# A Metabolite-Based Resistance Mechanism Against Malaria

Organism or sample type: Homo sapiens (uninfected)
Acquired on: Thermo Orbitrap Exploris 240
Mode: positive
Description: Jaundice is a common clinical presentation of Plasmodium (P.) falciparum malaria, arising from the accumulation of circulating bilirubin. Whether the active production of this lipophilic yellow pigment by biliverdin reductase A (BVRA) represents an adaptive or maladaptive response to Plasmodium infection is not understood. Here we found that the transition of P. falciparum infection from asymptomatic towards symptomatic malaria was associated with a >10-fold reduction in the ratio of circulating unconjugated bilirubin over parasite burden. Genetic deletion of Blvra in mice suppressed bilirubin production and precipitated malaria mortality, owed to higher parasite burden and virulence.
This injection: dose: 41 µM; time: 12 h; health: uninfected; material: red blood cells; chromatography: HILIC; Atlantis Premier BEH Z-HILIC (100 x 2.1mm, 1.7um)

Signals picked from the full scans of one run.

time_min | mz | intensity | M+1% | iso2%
17.25 | 797.6851 | 2.3e5 | - | -
17.25 | 760.3979 | 2.3e5 | - | -
17.25 | 800.5231 | 2.0e5 | 75 | 81
17.25 | 800.3664 | 2.0e5 | - | -
17.25 | 896.7024 | 2.0e5 | 57 | -
17.25 | 891.3538 | 1.9e5 | - | -
17.25 | 799.0000 | 1.9e5 | - | -
17.25 | 793.7890 | 1.7e5 | - | -
17.25 | 887.8206 | 1.4e5 | - | -
17.26 | 844.4965 | 3.7e5 | - | -
17.26 | 800.1551 | 2.9e5 | - | -
17.26 | 794.6844 | 2.6e5 | - | -
17.26 | 850.1694 | 2.4e5 | 53 | -
17.26 | 794.9992 | 2.1e5 | - | -
17.26 | 759.7026 | 2.1e5 | - | -
17.26 | 837.2201 | 2.0e5 | - | -
17.26 | 844.1073 | 2.0e5 | 151 | -
17.26 | 843.0008 | 1.8e5 | - | -
17.26 | 758.0511 | 1.8e5 | - | -
17.26 | 888.5871 | 1.7e5 | - | -
17.26 | 723.3835 | 1.6e5 | - | -
17.26 | 793.8407 | 1.5e5 | - | -
17.26 | 758.0013 | 1.4e5 | - | -
17.26 | 760.4488 | 1.4e5 | - | -
17.26 | 98.9876 | 8.1e4 | - | -
17.28 | 842.0545 | 3.2e5 | - | -
17.28 | 794.1556 | 3.1e5 | - | -
17.28 | 891.5296 | 2.9e5 | - | -
17.28 | 794.9469 | 2.7e5 | - | -
17.28 | 857.7696 | 2.3e5 | - | -
17.28 | 893.8181 | 2.2e5 | - | -
17.28 | 799.7868 | 2.0e5 | - | -
17.28 | 839.7778 | 1.8e5 | - | -
17.28 | 836.4405 | 1.6e5 | - | -
17.28 | 835.4972 | 1.6e5 | - | -
17.28 | 802.4178 | 1.6e5 | - | -
17.28 | 893.5271 | 1.4e5 | - | -
17.28 | 149.9526 | 1.3e5 | - | -
17.28 | 836.2745 | 1.2e5 | - | -
17.28 | 98.9614 | 1.1e5 | - | -
